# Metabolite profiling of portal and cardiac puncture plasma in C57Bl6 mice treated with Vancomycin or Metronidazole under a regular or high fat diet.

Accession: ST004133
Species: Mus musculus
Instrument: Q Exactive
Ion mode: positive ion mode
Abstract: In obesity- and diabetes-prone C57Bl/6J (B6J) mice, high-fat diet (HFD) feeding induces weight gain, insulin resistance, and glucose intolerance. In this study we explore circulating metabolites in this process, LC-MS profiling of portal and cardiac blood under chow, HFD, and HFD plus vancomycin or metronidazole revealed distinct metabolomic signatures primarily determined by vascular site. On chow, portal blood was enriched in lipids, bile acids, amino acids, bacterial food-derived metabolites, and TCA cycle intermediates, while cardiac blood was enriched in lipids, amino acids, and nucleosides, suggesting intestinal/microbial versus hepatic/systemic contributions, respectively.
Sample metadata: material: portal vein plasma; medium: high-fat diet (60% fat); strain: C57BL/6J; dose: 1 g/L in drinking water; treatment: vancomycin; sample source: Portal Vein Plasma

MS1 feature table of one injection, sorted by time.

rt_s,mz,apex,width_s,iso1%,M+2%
482,171.148,8.0e5,7,-,-
482,134.117,2.5e5,3,-,-
482,102.127,2.5e6,5,-,-
482,143.117,1.7e6,4,6,-
482,126.091,1.2e6,3,7,-
482,75.099,6.0e5,27,-,-
482,143.153,5.4e5,110,-,-
482,165.099,2.2e5,3,-,-
482,139.122,3.8e5,132,-,-
482,217.103,2.1e5,12,11,-
483,334.257,5.8e5,3,18,-
483,254.134,3.5e5,3,12,-
483,270.108,2.9e5,3,14,8
483,429.243,2.0e5,5,21,-
483,76.039,1.7e6,1,-,-
483,204.675,2.1e5,3,21,-
484,171.016,1.0e6,1,6,-
484,534.293,7.8e5,5,28,-
484,558.291,3.4e5,5,29,-
484,134.044,4.3e5,8,-,-
484,354.137,2.9e5,3,16,-
484,562.323,2.7e5,5,31,-
485,208.971,4.5e5,2,-,-
485,542.319,4.1e5,4,27,-
485,135.976,3.7e5,4,-,-
485,87.055,3.6e5,4,-,-
485,155.042,2.8e6,2,5,-
485,177.024,1.5e6,3,4,-
485,171.016,1.4e6,1,4,7
485,120.003,1.1e6,4,3,-
485,192.998,1.1e6,3,5,7
485,625.331,2.9e5,3,67,-
485,519.322,2.6e5,3,-,-
485,331.057,2.1e5,2,-,-
485,116.034,2.1e5,4,-,-
485,427.801,1.9e5,4,27,-
485,213.037,3.6e5,3,-,-
485,647.313,3.4e5,4,67,-
485,546.350,3.2e5,3,32,-
485,636.322,2.7e5,3,68,-
485,152.067,4.4e5,2,6,-
485,175.082,2.8e5,3,-,-
486,90.054,1.2e6,4,-,-
486,427.300,3.7e5,5,14,-
486,174.049,2.7e5,3,5,-
487,346.007,2.2e5,6,-,-
487,76.075,2.3e6,1,-,-
487,173.200,3.8e5,194,-,-
487,345.136,1.7e6,3,13,5
487,182.984,1.2e6,1,-,-
487,141.958,4.0e5,1,-,-
488,496.301,5.9e5,8,40,-
488,239.147,2.3e5,28,-,-
488,171.148,7.7e5,3,-,-
488,173.077,3.0e5,14,-,-
488,130.049,3.1e6,1,-,-
489,84.044,2.8e5,1,-,-
490,102.127,2.5e6,7,-,-
490,509.309,2.3e5,5,57,-
491,130.043,2.1e5,3,-,-
491,247.165,1.1e6,10,-,-
491,191.039,2.7e6,6,7,-
491,167.021,1.7e6,4,-,-
491,207.013,1.4e6,5,6,8
491,488.164,8.2e5,3,36,8
491,171.075,7.9e5,3,-,-
491,244.586,6.9e5,3,31,-
491,359.089,5.6e5,6,-,-
491,127.049,3.6e5,3,-,-
491,203.113,3.4e5,3,-,-
491,272.206,3.1e5,5,24,-
492,222.987,3.4e5,5,-,-
492,102.054,2.9e5,4,-,-
492,84.044,2.1e6,3,7,-
492,101.070,1.4e6,3,3,-
492,148.073,1.1e6,4,-,-
492,315.125,9.2e5,4,11,-
492,219.096,5.2e5,3,-,-
492,131.052,2.9e6,4,11,-
492,170.061,2.9e6,4,10,-
492,527.139,4.4e5,5,12,-
492,170.055,3.9e5,4,-,-
492,153.034,2.6e5,4,-,-
492,186.029,2.5e5,3,-,-
492,116.064,2.4e5,2,-,-
492,168.005,4.7e5,3,-,-
492,337.107,4.5e5,4,-,-
492,526.120,2.7e5,4,29,15
492,375.062,2.5e5,5,-,-
493,132.101,5.8e5,9,-,-
493,203.138,1.3e6,3,12,-
493,171.148,8.3e5,11,-,-
493,290.132,4.6e5,4,-,-
493,379.173,2.0e5,2,-,-
494,117.067,4.5e5,3,-,-
494,391.281,2.1e5,5,-,-
494,231.132,2.0e5,3,-,-
495,137.070,2.3e6,1,-,-
495,138.052,1.2e6,2,-,-
495,160.034,1.1e6,2,6,-
495,240.100,3.7e5,4,16,-
495,413.320,2.4e5,3,-,-
495,100.111,2.2e5,27,-,-
495,518.315,9.1e5,10,62,-
495,382.117,8.5e5,2,20,-
495,217.128,3.6e5,3,-,-
495,180.571,2.6e5,3,-,-
495,512.332,2.2e5,4,30,-
496,172.058,1.1e6,3,16,-
496,276.178,2.8e5,3,15,-
496,398.091,1.4e6,2,21,10
496,207.164,2.2e5,3,20,-
496,385.289,2.9e5,3,21,-
497,220.018,9.5e5,4,9,34
497,186.057,2.0e5,3,-,-
497,182.984,2.9e5,4,-,-
498,104.103,1.9e6,1,-,-
498,148.113,2.1e5,3,-,-
499,100.075,2.2e5,28,-,-
499,243.182,1.4e6,4,11,-
499,105.103,1.8e6,5,-,-
499,207.205,1.5e6,2,13,-
500,245.179,4.5e5,4,-,-
500,90.976,2.4e5,8,-,-
500,199.156,2.9e5,3,-,-
501,365.114,1.1e6,4,22,-
502,144.981,5.2e5,86,-,-
503,173.077,2.1e5,6,-,-
503,357.294,7.0e5,3,18,-
503,540.327,1.2e6,6,54,-
503,276.142,3.1e5,3,18,-
504,385.289,6.2e5,4,19,-
504,182.984,4.5e5,2,-,-
504,141.958,2.5e5,2,-,-
504,136.047,2.0e6,1,-,-
504,133.073,1.2e6,1,-,-
504,379.174,5.8e5,3,25,-
505,217.117,2.2e5,3,-,-
505,126.054,2.0e5,18,-,-
506,90.054,1.9e6,1,-,-
506,375.713,5.0e5,4,43,-
506,496.337,2.1e5,15,35,-
506,103.131,1.9e5,6,-,-
506,140.995,7.5e5,14,-,-
506,202.074,4.3e5,3,29,-
506,172.030,3.6e5,7,-,-
506,155.055,2.5e5,4,-,-
506,163.122,2.4e5,5,-,-
506,563.342,2.2e5,2,-,-
506,143.958,6.2e5,14,-,-
506,176.040,5.9e5,4,-,-
506,301.100,2.9e5,3,-,-
506,135.101,2.9e5,24,-,-
506,438.177,2.4e5,3,-,-
506,90.054,2.3e6,3,5,-
506,264.141,3.0e5,4,-,-
506,137.051,2.4e5,5,-,-
506,403.140,1.9e5,3,-,-
506,163.964,1.8e5,13,-,-
507,547.264,1.0e6,4,-,-
507,678.331,6.5e5,3,27,-
507,234.000,4.0e5,4,-,-
507,205.081,2.9e5,4,-,-
507,432.169,2.8e5,3,-,-
507,188.977,2.8e5,13,-,-
507,152.021,2.7e5,8,-,-
507,114.066,6.1e5,5,-,-
507,307.108,3.7e5,3,-,-
507,161.969,3.4e5,14,-,-
507,525.282,3.2e5,4,-,-
507,334.183,1.9e5,3,-,-
507,347.148,1.2e6,5,19,-
507,185.988,3.0e5,11,-,-
508,180.571,7.3e5,3,28,-
508,141.983,3.1e5,14,-,-
508,139.987,6.6e5,14,-,-
508,145.954,4.3e5,11,-,-
508,123.080,2.9e5,18,-,-
508,159.076,1.6e6,1,-,-
508,172.058,4.1e5,3,-,-
509,111.020,3.0e5,9,-,-
509,186.980,1.8e6,15,5,-
509,190.118,3.0e5,4,-,-
509,491.204,5.0e5,4,31,-
509,228.006,2.9e5,14,-,-
509,142.990,2.5e5,14,-,-
509,513.186,2.3e5,3,26,-
510,257.201,1.0e6,4,30,-
510,226.011,6.9e5,15,-,-
510,583.400,2.5e5,4,31,-
510,409.112,1.8e5,15,-,-
510,131.533,2.8e5,12,-,-
510,189.122,9.3e5,4,9,-
510,220.065,2.9e5,4,-,-
510,518.315,2.2e5,7,48,-
510,428.331,2.2e5,4,19,-
510,177.099,2.1e5,4,-,-
510,329.152,1.9e5,3,-,-
511,563.342,3.0e5,8,36,-
511,113.070,2.4e5,4,-,-
